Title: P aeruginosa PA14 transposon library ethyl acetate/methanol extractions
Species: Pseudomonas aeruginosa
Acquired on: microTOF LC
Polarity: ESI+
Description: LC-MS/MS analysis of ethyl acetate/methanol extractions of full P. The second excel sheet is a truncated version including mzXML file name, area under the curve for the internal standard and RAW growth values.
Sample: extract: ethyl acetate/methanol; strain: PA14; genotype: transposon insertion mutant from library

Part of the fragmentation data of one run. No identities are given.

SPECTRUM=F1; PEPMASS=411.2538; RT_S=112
#Peak m/z|RA [%]
70.063|6
116.069|13
117.075|7
136.077|6
143.116|8
147.077|24
171.146|17
210.126|5
213.125|82
214.129|16
227.101|10
244.129|100
272.147|6
307.138|5

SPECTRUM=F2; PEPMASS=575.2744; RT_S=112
#Peak m/z|RA [%]
115.083|17
120.078|34
198.125|32
216.096|30
217.132|50
218.134|20
226.124|37
227.102|22
234.108|19
245.127|100
323.182|22
331.160|42
428.212|99
429.225|21

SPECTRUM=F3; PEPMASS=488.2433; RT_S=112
#Peak m/z|RA [%]
70.063|19
120.081|18
147.081|13
182.047|15
217.134|58
226.118|11
227.109|11
229.154|32
244.129|100
245.130|26
324.157|13
341.179|44
342.183|10
373.163|17

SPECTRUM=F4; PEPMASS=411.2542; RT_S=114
#Peak m/z|RA [%]
70.066|2
72.081|3
116.071|11
171.148|8
179.083|2
184.159|2
192.062|3
197.133|2
199.142|7
213.124|100
214.129|14
215.136|3
235.129|2
317.081|2

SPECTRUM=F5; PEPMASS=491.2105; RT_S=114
#Peak m/z|RA [%]
70.063|7
101.024|8
171.076|16
182.044|57
183.149|21
215.133|7
217.132|17
229.155|100
230.159|11
244.132|29
245.131|13
246.044|10
263.070|8
341.189|12

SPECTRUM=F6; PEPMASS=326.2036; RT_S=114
#Peak m/z|RA [%]
70.063|17
81.052|6
116.069|6
126.062|6
146.028|6
153.056|7
167.158|7
183.151|13
185.165|12
190.031|10
213.126|100
214.127|21
245.070|6
317.172|6

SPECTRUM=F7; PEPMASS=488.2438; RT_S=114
#Peak m/z|RA [%]
70.058|18
120.080|31
182.045|32
217.134|56
218.137|16
229.156|100
230.168|23
240.094|14
244.130|66
245.129|41
246.047|20
258.113|13
263.070|17
341.182|61

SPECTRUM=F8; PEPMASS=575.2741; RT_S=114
#Peak m/z|RA [%]
120.080|62
195.113|16
198.122|17
216.102|27
217.130|100
218.132|20
226.121|54
244.130|18
245.127|43
314.138|34
330.164|15
331.156|53
428.219|59
429.213|24

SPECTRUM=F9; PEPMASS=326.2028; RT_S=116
#Peak m/z|RA [%]
70.062|19
101.063|8
116.068|11
155.085|9
180.048|8
183.152|14
184.149|14
185.164|12
188.055|8
190.033|17
213.122|100
214.129|24
215.130|11
229.153|21

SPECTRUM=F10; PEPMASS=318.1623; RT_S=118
#Peak m/z|RA [%]
84.080|26
120.081|49
125.071|25
130.064|19
147.111|23
153.098|21
173.126|14
181.097|40
186.092|22
227.115|64
228.115|14
244.165|44
255.113|28
300.171|100

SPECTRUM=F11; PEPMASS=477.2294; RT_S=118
#Peak m/z|RA [%]
124.035|12
150.054|22
151.063|25
157.096|53
168.065|35
186.082|10
199.104|9
214.052|57
215.057|9
226.080|8
229.154|100
230.156|19
249.091|42
263.066|14

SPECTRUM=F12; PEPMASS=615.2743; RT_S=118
#Peak m/z|RA [%]
84.046|16
129.098|18
150.058|15
169.134|19
229.151|28
230.147|17
241.083|20
247.111|100
248.114|19
258.109|32
341.186|18
351.158|28
369.165|19
386.161|26

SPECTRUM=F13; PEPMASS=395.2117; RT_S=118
#Peak m/z|RA [%]
110.069|41
123.053|13
155.092|53
199.113|19
217.118|44
221.102|14
248.118|14
249.101|25
266.125|100
267.137|16
322.175|14
339.196|22
345.166|12
346.151|15

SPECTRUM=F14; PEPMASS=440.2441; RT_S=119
#Peak m/z|RA [%]
167.079|32
183.147|45
195.084|36
196.057|31
197.130|18
201.115|17
211.146|42
212.103|100
213.091|33
229.153|43
325.191|18
326.193|16
327.170|25
343.204|17

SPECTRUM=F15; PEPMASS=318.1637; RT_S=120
#Peak m/z|RA [%]
70.063|14
84.079|12
120.082|13
125.073|13
130.075|16
147.114|13
153.101|24
181.095|15
226.156|12
227.119|55
244.165|25
255.112|13
300.171|100
301.175|19

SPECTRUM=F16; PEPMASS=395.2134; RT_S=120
#Peak m/z|RA [%]
70.065|15
86.092|11
110.071|100
123.054|11
155.091|52
217.116|47
235.117|9
249.099|17
266.124|84
267.122|8
314.165|8
328.139|9
345.164|15
363.176|10

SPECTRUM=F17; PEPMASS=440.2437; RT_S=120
#Peak m/z|RA [%]
70.065|20
125.069|20
181.094|18
184.113|34
195.084|26
196.064|48
211.146|34
212.104|100
213.099|31
229.156|52
230.108|25
264.140|39
300.171|31
327.177|39

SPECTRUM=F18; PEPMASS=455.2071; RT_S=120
#Peak m/z|RA [%]
70.061|7
130.059|5
167.076|8
169.137|16
181.123|5
185.168|6
213.090|9
215.141|100
216.141|16
229.159|8
232.129|6
245.113|17
292.134|5
328.140|5

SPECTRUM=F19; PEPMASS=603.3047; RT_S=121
#Peak m/z|RA [%]
136.074|5
147.075|10
169.131|7
197.126|15
198.134|4
233.128|12
244.131|100
245.132|16
258.114|4
261.122|8
407.194|14
457.233|4
505.248|4
603.302|7

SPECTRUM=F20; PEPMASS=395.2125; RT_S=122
#Peak m/z|RA [%]
70.063|43
86.095|31
110.070|83
116.066|18
120.077|18
155.093|100
217.114|87
235.114|17
245.108|25
248.109|24
249.100|53
266.123|98
267.126|28
328.143|44

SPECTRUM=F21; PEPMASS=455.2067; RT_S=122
#Peak m/z|RA [%]
70.061|8
84.044|9
102.059|6
167.085|9
169.130|13
195.075|13
209.093|4
213.085|7
215.140|100
216.144|10
225.075|5
241.079|10
284.149|4
358.196|5

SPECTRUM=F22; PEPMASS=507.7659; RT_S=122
#Peak m/z|RA [%]
155.093|28
191.084|19
213.123|18
217.119|100
235.123|17
246.124|21
266.125|43
272.144|25
276.159|13
314.174|75
363.173|52
474.209|25
475.209|15
491.233|23

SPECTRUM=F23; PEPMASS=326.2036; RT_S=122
#Peak m/z|RA [%]
70.064|52
86.092|34
98.061|16
116.071|62
180.112|14
183.150|100
184.152|28
190.029|13
207.098|13
208.111|20
213.125|52
215.145|18
229.157|35
322.166|13

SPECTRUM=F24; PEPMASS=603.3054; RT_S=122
#Peak m/z|RA [%]
136.077|4
147.077|8
169.134|10
197.129|16
227.105|4
233.127|5
234.132|3
244.130|100
245.130|11
261.125|4
360.188|5
407.194|8
504.240|3
603.305|4

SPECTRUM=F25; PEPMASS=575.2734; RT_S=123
#Peak m/z|RA [%]
198.127|20
215.140|22
217.131|100
218.131|21
226.124|17
227.106|15
229.151|30
230.111|48
231.114|25
234.108|20
245.128|26
331.162|55
428.214|65
429.215|22

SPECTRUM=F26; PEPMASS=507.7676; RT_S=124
#Peak m/z|RA [%]
110.071|29
155.091|21
191.079|16
208.113|17
217.117|100
237.118|14
266.124|34
314.172|75
328.184|17
345.168|24
346.155|29
363.180|35
474.208|41
491.237|14

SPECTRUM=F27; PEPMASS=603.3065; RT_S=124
#Peak m/z|RA [%]
136.075|4
147.075|11
169.132|7
197.127|13
227.101|6
233.130|5
244.129|100
245.132|7
261.122|4
360.187|5
407.192|7
408.192|2
504.244|3
603.315|6

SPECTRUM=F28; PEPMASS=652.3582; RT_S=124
#Peak m/z|RA [%]
181.097|6
208.108|12
209.098|7
217.119|24
226.117|7
276.168|14
314.172|100
315.172|16
321.194|9
322.177|12
339.200|27
634.357|16
635.361|5
652.359|5

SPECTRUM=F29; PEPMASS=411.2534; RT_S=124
#Peak m/z|RA [%]
70.062|6
117.075|7
153.119|7
171.146|22
184.099|8
213.121|100
214.125|26
215.131|9
223.156|6
250.100|6
261.115|6
270.132|9
297.079|6
320.313|6

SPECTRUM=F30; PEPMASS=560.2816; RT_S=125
#Peak m/z|RA [%]
70.061|7
141.109|5
168.066|6
185.092|5
199.109|4
203.104|23
204.102|4
217.118|100
218.119|13
231.098|62
232.102|6
245.111|7
316.163|4
330.205|5

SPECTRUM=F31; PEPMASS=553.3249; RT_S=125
#Peak m/z|RA [%]
147.080|6
169.136|6
183.148|12
197.132|9
198.125|4
201.122|5
211.145|24
212.110|10
227.105|5
229.153|4
244.130|100
245.130|10
327.169|9
553.333|10

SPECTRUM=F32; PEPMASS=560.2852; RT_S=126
#Peak m/z|RA [%]
86.095|4
140.068|3
158.080|3
168.065|3
199.108|4
203.103|39
204.108|4
217.118|100
218.119|9
231.097|56
232.099|8
245.112|3
330.201|5
344.183|3

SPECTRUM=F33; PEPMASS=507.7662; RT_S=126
#Peak m/z|RA [%]
98.061|23
155.092|23
166.064|21
199.132|23
213.124|24
217.119|100
266.126|33
314.169|47
345.162|22
346.149|25
347.156|21
446.217|23
474.209|37
475.212|24

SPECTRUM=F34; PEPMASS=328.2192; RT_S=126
#Peak m/z|RA [%]
70.061|26
72.082|6
86.093|9
116.070|6
153.103|6
183.148|23
185.177|6
206.086|8
208.110|12
213.126|11
214.128|7
215.142|39
229.154|100
230.160|15

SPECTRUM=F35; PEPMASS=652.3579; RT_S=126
#Peak m/z|RA [%]
207.097|8
208.109|12
211.153|6
217.120|27
218.120|12
226.115|7
276.172|11
314.172|100
315.172|18
321.189|15
322.178|9
339.199|17
427.249|7
634.359|11

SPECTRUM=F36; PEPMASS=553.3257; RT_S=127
#Peak m/z|RA [%]
130.055|4
147.075|10
183.148|15
184.107|4
197.128|5
211.145|16
212.104|15
229.152|6
244.130|100
245.130|16
292.202|6
310.207|8
327.168|12
343.194|5

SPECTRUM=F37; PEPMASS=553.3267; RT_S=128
#Peak m/z|RA [%]
147.074|15
169.133|4
183.148|17
211.145|24
212.137|2
228.105|3
229.157|2
244.130|100
245.132|8
292.201|2
310.214|5
343.194|3
407.257|2
553.333|2

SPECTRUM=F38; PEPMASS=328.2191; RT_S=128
#Peak m/z|RA [%]
70.061|39
72.082|13
84.040|10
86.092|15
146.025|9
169.137|10
172.048|11
183.151|13
191.083|13
208.104|11
215.139|100
216.140|10
229.153|38
322.177|11

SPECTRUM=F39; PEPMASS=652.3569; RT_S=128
#Peak m/z|RA [%]
180.108|9
181.099|8
207.097|6
208.108|10
209.095|10
217.120|25
218.122|7
226.123|7
314.172|100
315.177|9
321.194|12
322.182|18
339.200|17
634.356|14

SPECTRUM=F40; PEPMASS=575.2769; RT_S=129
#Peak m/z|RA [%]
120.084|28
195.114|23
198.120|18
201.124|25
216.107|22
217.131|86
226.123|37
229.144|13
234.107|15
244.122|13
245.127|52
314.136|16
331.159|69
428.214|100

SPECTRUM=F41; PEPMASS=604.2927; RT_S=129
#Peak m/z|RA [%]
136.073|79
147.075|28
169.132|96
197.129|42
227.102|100
233.126|57
244.129|65
245.118|19
261.126|53
326.167|74
360.192|38
489.228|28
490.235|19
604.300|25

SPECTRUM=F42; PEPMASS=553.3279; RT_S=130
#Peak m/z|RA [%]
70.063|2
130.048|2
147.076|11
169.135|4
183.149|15
184.153|2
197.129|3
211.144|26
212.147|2
227.103|5
244.131|100
245.132|9
310.214|3
343.198|3

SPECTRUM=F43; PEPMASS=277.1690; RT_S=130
#Peak m/z|RA [%]
70.064|43
84.043|60
86.094|34
98.060|21
147.076|28
167.158|14
169.130|73
183.146|100
184.152|26
197.129|23
211.144|89
227.101|15
244.129|36
264.209|22

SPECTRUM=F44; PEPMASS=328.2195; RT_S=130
#Peak m/z|RA [%]
70.065|10
112.108|7
146.025|7
168.083|7
169.134|12
172.039|11
178.095|7
183.147|28
211.150|10
215.138|100
216.135|12
219.071|8
229.154|6
244.138|11

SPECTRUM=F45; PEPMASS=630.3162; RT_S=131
#Peak m/z|RA [%]
120.078|3
129.102|4
147.076|13
227.102|5
240.133|13
244.130|100
245.132|8
337.190|3
369.190|4
387.201|6
391.194|8
392.196|3
415.226|3
630.322|4

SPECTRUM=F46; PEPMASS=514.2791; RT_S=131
#Peak m/z|RA [%]
127.087|10
155.082|38
159.077|15
169.130|12
187.070|16
197.127|26
243.135|33
256.130|13
284.125|100
285.127|13
302.129|13
318.166|14
415.221|84
416.221|14

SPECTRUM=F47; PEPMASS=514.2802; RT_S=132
#Peak m/z|RA [%]
86.091|13
155.080|76
159.075|11
169.134|19
187.072|20
197.126|11
243.134|43
254.151|12
256.129|20
261.144|11
284.125|58
383.190|12
415.214|100
416.222|21

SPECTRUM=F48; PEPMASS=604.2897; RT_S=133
#Peak m/z|RA [%]
116.071|15
136.073|30
169.132|60
197.127|46
227.103|64
233.126|44
245.111|18
261.122|100
326.171|81
360.191|52
441.230|21
461.231|15
489.230|40
604.296|16

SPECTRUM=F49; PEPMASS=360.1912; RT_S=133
#Peak m/z|RA [%]
70.065|16
104.051|11
132.101|5
181.094|9
184.081|5
189.132|5
199.104|5
201.124|7
212.777|5
217.139|6
229.154|100
230.164|21
263.140|7
312.200|5

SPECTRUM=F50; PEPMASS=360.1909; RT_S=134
#Peak m/z|RA [%]
70.064|10
86.094|3
104.052|11
153.098|2
181.100|5
183.148|8
195.068|2
201.107|7
202.109|3
217.138|3
229.154|100
230.157|14
263.136|6
312.189|2

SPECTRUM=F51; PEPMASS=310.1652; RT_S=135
#Peak m/z|RA [%]
70.063|23
104.053|33
120.081|91
125.069|21
130.085|28
147.113|54
190.071|13
199.131|15
213.093|12
217.132|57
226.153|13
244.164|100
245.164|12
300.185|13

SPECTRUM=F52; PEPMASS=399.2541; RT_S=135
#Peak m/z|RA [%]
70.062|5
72.076|5
110.067|12
155.095|11
162.072|7
183.150|23
186.076|5
229.155|100
230.165|7
238.120|10
239.091|5
250.120|7
265.158|5
266.118|7

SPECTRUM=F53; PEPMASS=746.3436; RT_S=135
#Peak m/z|RA [%]
147.111|12
217.131|93
218.139|11
226.151|20
244.165|100
245.165|17
259.078|23
292.130|21
328.138|19
356.135|35
475.191|13
488.283|19
682.349|54
683.366|26

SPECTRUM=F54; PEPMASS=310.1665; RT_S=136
#Peak m/z|RA [%]
70.064|22
84.079|12
104.054|14
120.081|34
129.100|15
130.087|18
147.113|37
209.125|6
217.135|30
218.133|6
226.159|14
244.164|100
245.168|16
300.170|11

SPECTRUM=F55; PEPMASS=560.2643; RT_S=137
#Peak m/z|RA [%]
70.063|2
120.079|5
141.101|13
169.096|20
170.100|2
217.131|3
227.108|2
245.115|100
246.115|11
298.152|5
316.166|6
392.182|5
489.240|2
560.266|3

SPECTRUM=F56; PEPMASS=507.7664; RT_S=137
#Peak m/z|RA [%]
110.068|23
155.092|26
217.117|100
237.121|26
238.123|22
249.103|24
266.120|26
314.169|53
328.183|25
345.164|59
346.154|35
473.239|30
474.203|43
475.225|26

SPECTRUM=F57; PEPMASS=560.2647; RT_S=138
#Peak m/z|RA [%]
70.062|2
120.080|8
141.102|16
148.058|3
169.097|22
217.134|9
218.130|3
245.115|100
246.115|8
247.120|2
298.157|5
316.163|9
392.185|8
560.270|6

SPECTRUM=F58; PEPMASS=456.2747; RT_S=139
#Peak m/z|RA [%]
70.059|8
115.087|10
169.130|13
197.129|31
198.123|35
226.117|100
227.119|10
242.150|36
243.136|48
244.132|12
245.126|9
260.160|34
340.183|21
357.214|71

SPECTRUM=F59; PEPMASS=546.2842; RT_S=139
#Peak m/z|RA [%]
70.061|4
116.070|11
136.076|7
143.116|12
211.138|6
226.123|4
233.127|100
234.132|23
261.122|52
262.125|8
268.162|6
279.135|18
341.192|6
376.187|9

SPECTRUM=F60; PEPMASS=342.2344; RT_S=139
#Peak m/z|RA [%]
70.063|10
71.068|3
86.091|3
96.076|3
138.132|3
183.149|20
210.071|3
211.141|4
229.154|100
230.157|7
247.130|4
271.191|3
296.123|3
326.122|4

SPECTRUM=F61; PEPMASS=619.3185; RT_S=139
#Peak m/z|RA [%]
147.116|14
153.103|9
181.093|11
201.101|24
217.130|18
226.150|10
229.107|19
244.164|100
245.155|15
358.158|10
376.171|24
383.178|10
391.225|18
619.323|20

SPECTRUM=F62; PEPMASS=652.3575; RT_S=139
#Peak m/z|RA [%]
169.134|8
198.124|14
211.144|14
217.117|26
233.125|17
244.128|11
296.156|11
314.170|100
315.179|11
321.195|12
322.182|15
339.209|13
427.247|11
634.367|9

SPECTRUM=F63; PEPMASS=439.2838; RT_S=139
#Peak m/z|RA [%]
70.064|10
86.096|22
129.057|9
183.148|100
210.986|9
211.147|73
213.120|26
217.113|10
226.125|11
229.154|91
242.120|10
255.175|10
315.143|16
326.206|47

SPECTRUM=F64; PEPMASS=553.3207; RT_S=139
#Peak m/z|RA [%]
195.077|8
199.173|8
211.146|11
212.104|26
213.091|12
227.172|12
229.153|54
230.114|100
231.114|17
244.130|16
245.112|13
325.188|19
329.187|8
440.243|9

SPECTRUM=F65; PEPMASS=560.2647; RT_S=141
#Peak m/z|RA [%]
120.080|9
141.103|17
169.097|32
170.100|4
217.130|9
245.114|100
246.119|7
263.137|8
298.158|9
316.167|7
360.186|4
392.186|7
393.181|4
489.228|4

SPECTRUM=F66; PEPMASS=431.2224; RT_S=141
#Peak m/z|RA [%]
70.061|24
116.073|22
120.081|72
141.100|32
169.094|100
170.098|20
195.059|14
217.132|83
218.138|15
245.129|39
247.121|14
263.137|29
316.170|14
360.189|17

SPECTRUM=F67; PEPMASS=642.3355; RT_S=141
#Peak m/z|RA [%]
86.097|10
143.117|13
171.113|10
198.122|12
226.119|100
229.125|12
258.109|13
312.152|15
330.173|19
355.161|23
455.202|15
472.238|36
472.513|10
473.240|11

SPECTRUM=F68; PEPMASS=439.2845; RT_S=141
#Peak m/z|RA [%]
70.065|7
86.095|7
98.061|11
167.150|6
183.150|100
211.145|67
212.142|9
213.127|11
227.115|6
229.155|64
230.156|12
255.104|6
324.226|8
326.204|73

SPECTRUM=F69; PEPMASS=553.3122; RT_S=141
#Peak m/z|RA [%]
183.151|18
184.105|18
195.072|10
211.146|27
212.100|39
229.154|100
230.113|23
231.153|9
245.121|11
309.141|16
325.185|18
326.185|8
343.193|22
440.247|33

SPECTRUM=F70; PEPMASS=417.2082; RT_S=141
#Peak m/z|RA [%]
70.064|10
115.090|8
116.070|15
120.078|23
127.087|80
155.082|100
156.094|10
199.104|8
216.115|7
244.161|11
263.141|14
274.152|20
302.143|9
315.120|8

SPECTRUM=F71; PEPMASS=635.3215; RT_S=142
#Peak m/z|RA [%]
86.097|9
195.109|8
209.097|8
213.085|13
217.120|47
218.134|10
244.068|8
245.130|9
296.161|14
314.171|100
315.174|23
338.132|11
360.189|18
392.233|8

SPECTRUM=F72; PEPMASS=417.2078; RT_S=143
#Peak m/z|RA [%]
70.064|11
116.069|16
120.082|10
127.086|58
155.081|100
156.078|6
170.055|3
189.105|4
216.112|4
217.134|11
233.095|3
245.131|4
265.096|3
302.151|7

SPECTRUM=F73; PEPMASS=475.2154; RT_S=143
#Peak m/z|RA [%]
70.056|2
104.052|8
153.065|5
159.059|3
171.076|24
174.088|3
183.141|5
219.080|14
229.064|4
229.155|100
230.158|9
231.158|3
315.143|2
378.185|2

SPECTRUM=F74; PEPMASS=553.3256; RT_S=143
#Peak m/z|RA [%]
167.080|7
183.149|10
184.107|14
195.078|10
211.143|14
212.103|35
229.153|100
308.164|10
309.147|15
310.152|6
325.186|16
326.190|8
343.196|13
440.253|22

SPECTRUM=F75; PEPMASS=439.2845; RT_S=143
#Peak m/z|RA [%]
70.064|8
86.093|8
98.058|11
108.075|4
116.065|7
183.149|52
211.144|67
212.145|5
213.118|6
229.155|100
230.160|14
326.207|58
327.208|10
342.137|7

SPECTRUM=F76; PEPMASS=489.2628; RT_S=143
#Peak m/z|RA [%]
116.069|17
136.073|34
183.149|49
201.119|10
211.144|100
212.147|18
233.130|96
234.133|12
245.125|13
261.123|75
263.141|41
279.137|29
374.202|15
376.184|17

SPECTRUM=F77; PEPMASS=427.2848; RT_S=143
#Peak m/z|RA [%]
70.062|28
86.093|8
116.070|10
126.058|5
169.133|93
170.138|7
183.148|97
185.159|11
197.127|36
211.145|100
215.140|41
270.126|7
310.216|18
312.202|8

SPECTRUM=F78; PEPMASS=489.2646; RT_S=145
#Peak m/z|RA [%]
116.071|18
136.075|44
183.148|80
184.149|8
211.144|94
212.146|14
233.128|100
234.133|17
245.127|8
261.123|81
263.139|16
279.135|42
280.138|8
376.184|19

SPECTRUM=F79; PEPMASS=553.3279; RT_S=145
#Peak m/z|RA [%]
167.080|6
183.147|8
184.108|7
211.144|12
212.104|27
229.155|100
230.157|8
267.134|7
309.146|13
325.188|17
326.176|8
343.198|8
440.250|17
553.332|8

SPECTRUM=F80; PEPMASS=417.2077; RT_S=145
#Peak m/z|RA [%]
84.081|7
86.097|10
116.070|12
127.087|68
128.086|7
155.080|100
162.056|7
215.127|7
217.129|15
230.098|9
245.125|8
264.131|7
302.155|10
322.186|7

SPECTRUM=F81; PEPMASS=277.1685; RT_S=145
#Peak m/z|RA [%]
70.061|32
86.097|52
125.070|33
136.042|18
145.049|18
152.076|18
167.082|100
168.081|23
183.150|77
184.109|37
195.076|70
212.104|71
239.138|20
262.146|18

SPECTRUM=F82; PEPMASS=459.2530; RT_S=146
#Peak m/z|RA [%]
70.063|9
98.055|6
126.054|8
167.105|5
169.131|20
195.114|10
197.129|26
229.157|6
245.125|4
263.141|100
264.144|27
265.165|5
360.194|92
361.195|13

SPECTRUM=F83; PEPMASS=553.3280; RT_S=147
#Peak m/z|RA [%]
183.147|16
184.108|10
195.079|7
211.141|13
212.103|39
229.155|100
230.155|10
239.140|6
309.148|18
325.186|16
326.178|11
343.200|8
440.246|21
553.328|7

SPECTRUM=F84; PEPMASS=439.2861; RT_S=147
#Peak m/z|RA [%]
70.064|5
86.094|12
98.059|6
116.068|3
126.052|3
167.124|3
183.149|41
195.110|4
211.143|31
212.146|4
229.155|100
230.158|9
326.208|59
327.215|17

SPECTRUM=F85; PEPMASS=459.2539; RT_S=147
#Peak m/z|RA [%]
70.063|8
98.052|4
126.057|7
169.132|34
170.134|4
195.111|6
197.130|22
229.142|4
263.141|100
264.138|13
348.191|7
360.192|77
361.197|11
362.191|5

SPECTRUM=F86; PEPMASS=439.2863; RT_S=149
#Peak m/z|RA [%]
70.063|10
86.095|9
98.057|7
116.070|6
167.120|4
183.149|43
184.156|4
195.117|3
211.144|44
212.148|7
229.155|100
230.159|11
326.209|70
327.210|12

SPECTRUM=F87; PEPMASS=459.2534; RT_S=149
#Peak m/z|RA [%]
70.063|9
98.060|4
166.087|6
169.134|42
195.111|7
197.127|17
198.129|4
245.128|4
251.132|4
263.139|100
264.141|9
348.198|3
360.192|97
361.196|17

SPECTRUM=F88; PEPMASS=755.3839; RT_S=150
#Peak m/z|RA [%]
167.080|8
184.105|8
212.102|69
213.107|11
226.118|8
229.154|100
230.157|19
309.148|8
316.151|8
343.191|10
413.205|8
440.250|93
441.256|15
510.220|9

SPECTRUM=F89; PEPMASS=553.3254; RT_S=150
#Peak m/z|RA [%]
183.146|23
195.110|16
211.151|17
212.105|43
213.106|14
229.153|100
239.140|23
245.118|26
325.185|30
326.207|53
327.217|18
339.674|13
344.209|18
441.238|15

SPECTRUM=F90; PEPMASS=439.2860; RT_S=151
#Peak m/z|RA [%]
70.063|8
86.096|11
98.060|8
116.071|8
183.150|68
184.153|8
211.144|65
212.148|10
213.136|3
229.153|100
230.157|13
324.231|3
326.207|71
327.212|14

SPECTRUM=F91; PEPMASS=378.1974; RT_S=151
#Peak m/z|RA [%]
70.064|37
86.093|39
115.080|22
157.060|52
167.081|82
175.068|45
184.105|40
212.103|43
229.154|100
230.156|17
263.145|18
300.120|23
309.145|41
316.153|20
